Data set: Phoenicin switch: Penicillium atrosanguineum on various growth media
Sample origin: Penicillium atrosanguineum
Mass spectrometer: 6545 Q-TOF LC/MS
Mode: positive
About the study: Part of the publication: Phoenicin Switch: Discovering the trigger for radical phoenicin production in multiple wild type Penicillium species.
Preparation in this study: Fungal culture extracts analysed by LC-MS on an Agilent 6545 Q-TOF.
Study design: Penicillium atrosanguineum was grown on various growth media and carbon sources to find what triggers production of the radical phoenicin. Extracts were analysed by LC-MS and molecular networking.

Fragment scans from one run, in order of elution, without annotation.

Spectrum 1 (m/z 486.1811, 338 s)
486.1877/100.00
242.0787/17.05
442.1970/15.43
186.2237/5.17
284.0936/1.68
227.1047/1.37
446.1947/1.33
232.1376/0.99
464.1805/0.85
106.0707/0.81
443.1992/0.59
187.1496/0.56
245.1154/0.52

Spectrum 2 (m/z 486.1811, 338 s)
242.0786/100.00
486.1867/32.30
186.2210/27.37
442.1986/24.06
187.2250/7.93
223.1079/4.92
336.1233/3.90
173.0940/3.77
216.0641/3.73
443.1933/3.56
220.0955/3.05
101.0245/3.03
256.0914/2.85
159.0789/2.60
173.0702/2.43
335.1225/2.43
208.1275/2.41
186.1340/2.32
434.2013/2.32
405.0742/2.28
284.0891/2.15
242.2505/2.09

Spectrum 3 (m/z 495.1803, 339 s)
495.1867/100.00
191.0812/92.48
460.1737/71.14
459.1657/61.13
427.1387/44.56
241.0965/28.93
477.1759/23.16
409.1282/17.52
186.0789/15.20
441.1563/12.16
478.2224/10.90
287.1017/9.55
270.0991/9.24
273.0873/8.56
255.0751/8.29
269.0903/7.36
189.0654/5.88
271.1059/5.40
196.0959/4.75
227.1058/4.07
283.1342/4.00
434.2304/3.80

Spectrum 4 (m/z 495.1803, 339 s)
241.0966/100.00
191.0812/75.29
409.1286/53.96
186.0783/49.93
270.0995/46.14
287.1021/19.26
199.0862/15.15
383.1132/13.35
173.0707/11.22
477.1759/10.96
427.1393/10.43
227.1059/9.45
381.1327/9.20
460.1736/7.04
271.1081/5.85
199.1112/5.75
255.0775/5.36
459.1645/4.84
209.0707/4.60
413.1596/4.58
189.0652/4.56
150.0919/4.50

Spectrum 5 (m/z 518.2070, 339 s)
518.2141/100.00
474.2245/26.17
297.1448/13.11
253.1575/2.55
341.1345/1.90
475.2278/1.66
274.0941/0.85
515.4326/0.73
159.1169/0.71
218.0729/0.70
356.1464/0.60
298.1523/0.56

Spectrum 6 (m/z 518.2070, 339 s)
297.1456/100.00
253.1562/46.97
341.1346/31.25
518.2135/26.76
474.2224/25.85
323.1257/6.06
218.0753/4.64
172.0725/3.78
254.1580/3.54
150.0910/2.72
279.1370/2.23
412.1335/2.11
199.0444/2.05
119.0841/1.94
298.1479/1.91
475.2271/1.85
500.1834/1.84
213.1029/1.76
236.1517/1.68
273.0901/1.66
240.0555/1.55
56.0495/1.49

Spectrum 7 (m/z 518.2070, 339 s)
150.0927/100.00
259.0308/86.77
297.1408/69.29
172.0758/52.05
118.0832/50.63
135.0655/47.29
203.1419/43.24
324.0737/40.41
199.1519/39.60
69.0341/39.40
170.1053/37.26
200.0631/34.84
128.0691/33.37
186.2195/31.79
238.0783/26.20
238.0570/25.76
159.0660/24.19
251.0436/23.91
223.1015/22.28
300.0992/21.12
183.1150/18.58
120.0437/18.14

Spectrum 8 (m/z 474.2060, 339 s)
227.1174/100.00
230.0922/20.47
456.2028/17.14
199.1227/12.19
213.1021/5.74
428.2083/4.67
244.1101/2.64
438.1908/1.29
410.1973/1.27

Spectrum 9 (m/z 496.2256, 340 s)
478.2216/100.00
434.2312/70.41
196.0967/66.46
460.2107/52.73
461.1760/52.10
283.1325/38.04
191.0810/34.99
460.1695/33.67
227.1060/33.42
159.1172/31.54
150.0912/29.13
211.1468/22.91
428.1422/22.11
192.0848/20.62
245.1162/20.37
496.2268/19.31
201.1273/18.23
199.1123/17.52
340.1539/16.71
358.1642/15.89
239.1432/13.87
255.1382/13.48

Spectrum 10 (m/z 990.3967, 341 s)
191.0811/100.00
241.0968/73.49
409.1283/38.31
460.1718/36.77
427.1387/34.13
186.0782/33.81
270.0997/20.76
477.1773/20.51
459.1632/18.26
495.1861/17.22
287.1021/13.68
269.0907/7.98
150.0909/7.74
383.1112/7.68
173.0704/6.54
271.1055/6.29
441.1496/5.93
413.1623/5.35
428.1373/5.32
196.0959/5.24
189.0664/5.11
255.1347/5.04

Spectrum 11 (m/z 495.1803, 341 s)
241.0969/100.00
191.0814/64.60
409.1299/51.22
186.0786/49.83
270.1001/41.94
199.0865/16.19
287.1019/13.73
381.1332/10.60
173.0707/10.26
460.1749/10.17
477.1764/9.12
427.1397/8.75
227.1066/7.21
383.1144/7.07
271.1057/6.76
199.1115/5.31
353.1387/5.07
241.0596/4.62
189.0660/4.58
120.0439/4.46
150.0927/4.01
255.0755/3.92

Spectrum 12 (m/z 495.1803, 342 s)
495.1873/100.00
191.0815/68.90
460.1730/57.52
459.1650/55.71
427.1397/38.28
241.0965/33.69
409.1287/20.06
186.0782/13.37
441.1558/13.33
477.1777/12.96
270.1004/12.28
287.1023/10.69
269.0915/9.99
273.0876/7.70
245.1163/6.98
189.0652/6.73
227.1075/6.29
283.1308/6.03
434.2320/5.86
478.2231/5.60
255.0753/5.07
271.1077/4.54

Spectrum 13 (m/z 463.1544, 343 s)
191.0814/100.00
183.0905/85.79
463.1596/83.40
446.1566/49.58
211.0857/44.26
401.1602/37.48
245.1165/37.01
186.0783/33.13
227.1053/31.15
445.1500/20.40
357.1342/17.52
199.1123/15.11
383.1495/13.48
381.1194/12.51
256.0840/12.12
213.0928/9.35
147.0545/9.33
446.1969/8.76
220.0937/8.57
255.1097/8.19
261.0867/8.04
330.1207/7.50

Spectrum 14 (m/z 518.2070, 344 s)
297.1459/100.00
518.2126/32.32
474.2269/31.96
253.1568/22.85
93.0691/20.24
172.0723/19.43
159.1183/18.81
516.1735/18.13
234.1114/13.44
341.1351/11.98
173.1294/11.27
239.0722/10.86
298.1461/10.59
272.0580/10.31
183.1149/8.32
210.1004/7.46
235.1490/7.24
499.1641/6.97
456.1198/6.15
336.1426/6.02
258.0409/6.01
218.0815/5.64

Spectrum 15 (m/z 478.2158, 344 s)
245.1175/100.00
227.1071/63.18
199.1121/40.75
234.1125/39.45
478.2222/30.35
460.2116/23.79
201.1272/10.41
442.2000/6.64
216.1017/4.97
210.1037/4.60
137.0596/4.39
93.0698/3.56
159.1170/3.34
185.0955/2.99
171.1169/2.93
217.1219/2.83
338.1376/2.69
159.0796/1.54
246.1202/1.50
157.1014/1.50
173.1320/1.44
183.1162/1.36

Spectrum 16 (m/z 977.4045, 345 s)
500.2048/100.00
456.2141/47.92
256.0942/36.77
501.2067/5.56
457.2171/2.53

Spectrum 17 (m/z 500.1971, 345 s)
256.0941/100.00
500.2025/59.91
456.2139/57.71
223.1087/3.09
457.2195/2.37
107.0488/2.36
394.1243/2.25
267.0974/2.18
199.1080/2.00
370.1327/1.99
227.1046/1.98
350.1365/1.97
298.1060/1.80
145.0647/1.72
337.1313/1.69
149.0445/1.64
327.0973/1.47
321.0873/1.42
93.0694/1.41
255.0843/1.38
257.1031/1.28
159.1139/1.23

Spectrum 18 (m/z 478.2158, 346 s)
245.1176/100.00
227.1071/67.77
234.1129/38.13
199.1122/34.99
478.2222/31.59
460.2119/23.94
201.1274/11.85
442.2011/7.86
216.1018/5.02
210.1040/4.44
137.0602/4.31
93.0697/3.39
217.1224/3.06
159.1170/2.92
338.1375/2.50
185.0959/2.36
171.1167/2.21
159.0799/1.76
246.1211/1.58
173.1331/1.56
147.0801/1.36
209.0958/1.29

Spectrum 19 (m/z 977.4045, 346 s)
500.2047/100.00
456.2144/44.51
256.0942/33.94
501.2069/5.54
457.2168/2.60
394.1274/1.37

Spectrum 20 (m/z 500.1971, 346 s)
256.0945/100.00
456.2132/55.66
500.2017/41.14
349.1548/2.79
199.1119/2.78
245.0923/2.64
255.0801/2.64
119.0847/2.62
234.1110/2.25
257.1010/2.12
223.1066/2.11
227.1082/1.90
244.0939/1.78
158.0996/1.63
457.2196/1.62
455.9939/1.56
476.1760/1.41
256.0070/1.40
150.0903/1.40
320.0851/1.39
93.0694/1.38
210.0967/1.19

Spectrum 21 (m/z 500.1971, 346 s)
256.0956/100.00
129.0695/13.48
369.1226/12.17
171.0800/12.13
137.0569/11.56
119.0839/11.30
143.0869/10.58
149.0445/10.11
185.0985/9.58
207.0369/7.67
149.0589/7.34
199.1127/5.52
271.0703/4.96
165.0257/4.87
167.0802/4.80
389.0937/4.75
220.0251/4.26
107.0487/4.26
332.0925/3.75
246.0902/3.59
120.0581/3.16
135.0854/2.05

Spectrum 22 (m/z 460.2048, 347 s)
227.1057/100.00
234.1116/67.98
442.2011/32.02
210.1046/22.45
128.0688/10.91
338.1352/6.53
228.1204/5.53
185.0945/3.90
442.3561/3.00
310.1772/2.96
418.2027/1.63

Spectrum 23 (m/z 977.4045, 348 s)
500.2054/100.00
456.2150/47.49
256.0946/33.67
501.2079/4.37
457.2169/2.11
394.1260/1.18

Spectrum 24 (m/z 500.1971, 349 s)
256.0943/100.00
456.2142/57.37
500.2033/48.66
223.1069/2.29
337.1291/2.28
394.1279/2.11
255.0874/1.70
457.2158/1.57
171.1202/1.29
478.1985/1.15
257.0984/1.06
349.1629/1.06
158.0740/1.02
310.0979/1.01

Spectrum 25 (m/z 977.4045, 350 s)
500.2047/100.00
456.2148/49.80
256.0949/33.81
501.2079/5.18
457.2177/2.05

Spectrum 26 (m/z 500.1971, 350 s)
256.0951/100.00
500.2029/49.00
456.2137/47.92
257.0939/2.41
478.1962/1.37
394.1156/1.24
298.1042/1.20
149.0463/1.10

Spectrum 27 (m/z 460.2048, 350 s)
227.1070/100.00
210.1024/46.04
234.1127/45.31
199.1117/35.03
460.2117/26.56
442.1985/20.02
128.0694/13.28
157.1024/11.44
216.1000/5.15
55.0168/4.76
213.1005/4.68
209.0966/4.61
292.1673/3.92
183.1216/3.50
200.1139/3.18
243.0745/2.86
228.1155/2.75
150.0904/2.40
171.1162/2.22
185.0940/2.12
312.1525/2.05
181.1048/2.03

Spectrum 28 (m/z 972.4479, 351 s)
478.2232/100.00
460.2099/12.92
245.1165/12.88
234.1114/8.57
479.2177/4.34
227.1071/4.20
210.1037/3.50
442.2001/2.75
434.2321/1.86
159.1140/1.84
376.1887/1.82
201.1274/1.75
416.2213/1.63
183.1159/1.47
338.1404/1.44
495.1898/1.43
173.0945/1.32
478.5171/1.18

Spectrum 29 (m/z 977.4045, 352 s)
500.2056/100.00
456.2146/62.21
256.0947/35.16
501.2064/6.49
457.2173/2.24
257.0978/1.08

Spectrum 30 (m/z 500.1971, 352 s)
256.0945/100.00
456.2141/56.54
500.2033/36.55
350.1358/4.19
457.2131/2.01
257.0980/1.88
478.1975/1.26

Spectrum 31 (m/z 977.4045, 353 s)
500.2042/100.00
456.2144/55.18
256.0943/30.25
501.2065/5.49
457.2171/2.37

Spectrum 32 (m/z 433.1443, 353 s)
197.1074/100.00
371.1501/63.18
225.1021/47.02
433.1499/30.08
416.1474/14.55
213.1028/9.61
147.0539/7.75
287.1026/6.02
270.1000/5.16
241.0966/4.50
415.1375/3.95
269.0903/3.05
403.1529/3.03
343.1540/2.45
372.1559/2.26
156.0795/1.64
397.1320/1.56
198.1109/1.45
56.0494/1.43
353.1373/1.14
387.1466/1.03

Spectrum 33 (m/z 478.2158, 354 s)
245.1174/100.00
227.1066/56.54
234.1125/53.81
478.2225/38.48
199.1116/32.67
460.2120/22.03
201.1274/13.42
442.2009/7.39
185.0959/5.98
137.0597/4.76
338.1384/4.75
217.1227/4.26
93.0696/4.09
216.1021/3.65
210.1040/3.61
159.1163/3.34
416.2220/2.71
109.0643/2.47
171.1165/2.40
209.0962/2.06
434.2321/2.01
157.1015/1.93

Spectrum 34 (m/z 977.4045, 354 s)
500.2049/100.00
456.2148/43.12
256.0943/24.17
501.2072/4.65
457.2168/2.17
394.1237/1.03

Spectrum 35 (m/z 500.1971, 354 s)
256.0945/100.00
500.2038/70.07
456.2136/67.24
457.2199/2.73
257.0979/2.50
459.1912/2.47
223.1069/2.46
394.1227/1.91
349.1669/1.85

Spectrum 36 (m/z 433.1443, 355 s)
197.1079/100.00
371.1503/52.83
225.1023/45.43
416.1484/14.97
213.1018/11.10
343.1539/5.25
287.1010/4.95
147.0555/4.65
270.0994/3.96
403.1535/3.67
241.0945/3.22
198.1092/2.79
415.1389/2.49
372.1515/2.24
173.0698/2.02
286.0967/1.97
288.1111/1.57
397.1267/1.44
197.0457/1.31
159.1158/1.26
257.1070/1.17
332.1429/1.15

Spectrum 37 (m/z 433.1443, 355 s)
197.1075/100.00
213.1023/16.15
225.1019/10.10
156.0815/6.54
270.1008/6.37
241.0960/5.77
287.1042/4.83
147.0566/3.92
69.0339/2.08
56.0495/2.06
288.1107/1.89
257.1031/1.88
343.1556/1.74
185.1079/1.74
371.1478/1.64
130.0678/1.61
129.0714/1.37
41.0383/1.33
341.1374/1.29
173.0708/1.16
198.1078/1.15
416.1435/1.14

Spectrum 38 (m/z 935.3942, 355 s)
500.2038/100.00
935.4062/49.02
458.1926/22.46
501.2061/5.04
456.2131/1.45
55.9029/1.45
502.2084/1.20

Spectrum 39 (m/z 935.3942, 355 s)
500.2044/100.00
458.1935/74.95
456.2143/65.23
256.0931/41.24
352.1126/5.96
337.1254/3.81
501.2090/3.78
459.1956/2.50
257.0970/2.22
457.2169/2.15
458.4034/1.69
223.1068/1.55
456.4372/1.42
147.0782/1.40
267.0945/1.36
457.0429/1.24
242.0731/1.13
913.3317/1.09
459.3833/1.04
255.0845/1.04

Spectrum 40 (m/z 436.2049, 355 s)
203.1064/100.00
234.1128/55.03
161.0956/31.10
185.0957/18.35
43.0180/18.12
418.1987/13.42
159.0803/10.07
378.1691/9.67
216.1008/7.44
173.0707/5.92
175.1133/5.91
159.1183/5.30
95.0483/3.41
133.1019/3.40
187.1072/3.26
119.0851/2.75
107.0488/2.72
204.1087/2.45
318.9982/2.40
340.1515/2.40
260.0935/1.97
121.0650/1.69

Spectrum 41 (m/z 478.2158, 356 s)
245.1172/100.00
227.1065/67.14
234.1123/57.67
478.2217/38.45
199.1117/33.08
460.2107/29.57
201.1274/13.22
442.2005/10.71
338.1377/6.54
210.1030/5.16
159.1158/5.15
137.0597/5.01
216.1012/3.93
217.1221/3.90
185.0957/3.64
173.1326/2.99
171.1164/2.93
246.1189/2.80
416.2226/2.73
93.0700/2.61
434.2296/2.35
109.0647/1.75

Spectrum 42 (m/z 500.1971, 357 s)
256.0942/100.00
500.2029/55.47
456.2137/49.29
267.0991/2.24
223.1062/2.22
350.1334/1.93
257.0977/1.48
459.1949/1.45
234.1100/1.17
164.0782/1.16

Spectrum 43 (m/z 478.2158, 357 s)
245.1178/100.00
227.1072/63.67
234.1129/53.42
199.1122/36.65
460.2128/29.15
201.1277/13.65
442.2015/9.65
210.1043/5.16
216.1017/4.79
137.0598/4.76
159.1167/4.07
93.0695/3.88
217.1225/3.84
171.1164/3.60
185.0955/3.30
338.1390/3.12
183.1160/1.91
434.2336/1.80
173.1311/1.67
209.0961/1.66
159.0796/1.57
121.0645/1.48

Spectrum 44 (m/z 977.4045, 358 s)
500.2056/100.00
456.2152/41.11
256.0946/31.37
501.2080/5.20
457.2171/1.55
223.1077/1.20

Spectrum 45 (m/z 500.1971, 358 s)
456.2133/100.00
256.0950/66.77
457.2191/5.42
257.0979/3.35

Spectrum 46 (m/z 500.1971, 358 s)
256.0947/100.00
500.2043/54.74
456.2139/48.83
234.1120/4.96
394.1263/3.38
257.0992/2.85
457.2203/1.87
298.1048/1.54
337.1312/1.05
108.9900/1.01

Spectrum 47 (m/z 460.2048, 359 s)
460.2107/100.00
227.1058/40.77
234.1119/27.37
442.1983/21.25
199.1120/8.75
210.1032/6.69
183.1141/2.36
443.1695/2.17
314.1353/2.04
418.1975/1.61
209.0959/1.50
168.0555/1.38
157.0982/1.30
416.2244/1.23
186.2194/1.23
127.0617/1.18
414.2067/1.16
213.1030/1.10
443.5119/1.07
288.1166/0.97
302.3169/0.87
126.0551/0.82

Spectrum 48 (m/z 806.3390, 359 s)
500.2043/100.00
456.2138/28.08
256.0942/12.18
329.1348/11.04
501.2073/2.69
806.3337/1.43
257.0934/1.36

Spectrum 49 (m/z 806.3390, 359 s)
256.0938/100.00
456.2134/28.05
500.1996/21.04
329.1358/19.95
311.1263/6.54
255.0848/3.03
501.2005/2.22
394.1226/2.08
457.2168/1.93
330.1428/1.77
257.0953/1.69
239.1070/1.67
169.0966/1.67
337.1250/1.49
296.1147/1.32
146.0570/1.30
562.2294/1.29
223.1080/1.26
262.1317/1.14
289.1442/1.06
268.1044/1.05

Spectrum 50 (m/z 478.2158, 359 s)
245.1177/100.00
227.1072/64.84
234.1127/56.93
478.2227/39.43
199.1121/34.64
460.2122/31.57
201.1275/12.70
442.2013/9.54
210.1033/5.95
216.1017/5.12
137.0601/4.50
159.1170/4.44
338.1389/4.05
185.0958/3.36
217.1223/3.20
93.0696/3.01
171.1164/2.71
434.2321/1.94
416.2218/1.82
159.0795/1.71
173.1336/1.57
209.0961/1.56

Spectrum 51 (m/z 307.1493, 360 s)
289.1442/100.00
271.1330/12.10
175.0391/10.19
187.0386/4.30
189.0548/2.59
201.0543/2.16
261.1487/1.44
290.1467/1.24
191.0337/1.09
55.0535/1.07

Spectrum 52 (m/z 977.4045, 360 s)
500.2050/100.00
456.2151/43.41
256.0947/30.93
501.2076/4.68
457.2182/2.33

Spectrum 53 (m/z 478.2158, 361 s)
245.1178/100.00
234.1125/72.66
227.1066/72.07
460.2122/39.55
478.2228/39.04
199.1120/37.06
201.1275/14.43
442.2020/10.83
216.1019/5.45
210.1032/5.21
338.1386/4.54
159.1171/4.40
137.0599/4.25
185.0959/4.21
171.1164/3.65
93.0695/3.43
217.1218/3.43
416.2212/2.46
209.0964/2.26
157.1015/1.96
434.2317/1.92
183.1161/1.84

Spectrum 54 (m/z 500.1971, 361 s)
256.0945/100.00
456.2144/49.29
234.1121/2.37
394.1260/2.30
257.0980/2.02
350.1370/1.52
298.1042/1.46
457.2177/1.37
223.1094/1.09
337.1281/1.04
267.0948/1.03

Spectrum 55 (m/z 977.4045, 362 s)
500.2047/100.00
456.2141/35.38
256.0948/22.36
501.2056/4.32
457.2173/2.27

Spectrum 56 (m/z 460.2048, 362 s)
460.2106/100.00
234.1110/40.33
227.1064/38.06
442.2014/23.08
443.1698/13.29
199.1120/6.09
271.1093/5.18
378.0984/4.50
209.0974/4.32
210.1046/4.08
187.2210/3.34
251.1420/3.26
354.1732/2.98
168.8037/2.64
202.0936/2.53
414.1997/2.48
213.1029/2.11
150.0895/2.05
416.2134/2.03
243.0741/1.91
185.0965/1.86
244.1148/1.84

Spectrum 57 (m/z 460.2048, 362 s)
227.1058/100.00
234.1119/75.44
199.1118/60.30
210.1027/27.71
460.2065/19.38
442.1999/16.81
213.1008/14.12
271.1097/9.86
443.1699/9.64
142.0791/9.30
185.0950/8.48
228.1064/8.34
128.0687/8.31
209.0994/8.11
119.0497/6.40
385.1702/6.15
198.0773/6.06
232.0963/5.36
186.2239/5.29
432.2206/5.25
150.0910/4.96
171.1159/4.73

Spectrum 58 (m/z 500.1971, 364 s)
256.0940/100.00
456.2137/43.99
500.2032/36.74
457.2131/2.21
394.1273/1.60
350.1296/1.32
267.0979/1.24
93.0708/1.04

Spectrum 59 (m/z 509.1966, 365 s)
473.1824/100.00
509.2034/83.30
474.1902/50.20
441.1561/40.09
255.1129/39.50
283.1076/28.22
455.1708/15.73
423.1447/12.21
191.0813/11.24
200.0943/8.01
491.1917/7.07
301.1183/6.11
273.0869/6.01
284.1151/5.11
285.1234/4.63
255.0767/2.84
397.1292/2.39
189.0653/2.14
429.1546/2.12
213.1027/1.80
475.1912/1.21

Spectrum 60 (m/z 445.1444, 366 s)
445.1509/100.00
257.0925/33.79
229.0609/21.53
199.0860/16.89
383.1501/13.82
427.1407/10.69
229.0966/5.04
241.0596/4.06
355.1571/3.02
189.0654/1.74
259.0724/1.33
258.0968/1.10
399.1442/1.02
428.1453/0.91
384.1535/0.79
171.0902/0.61
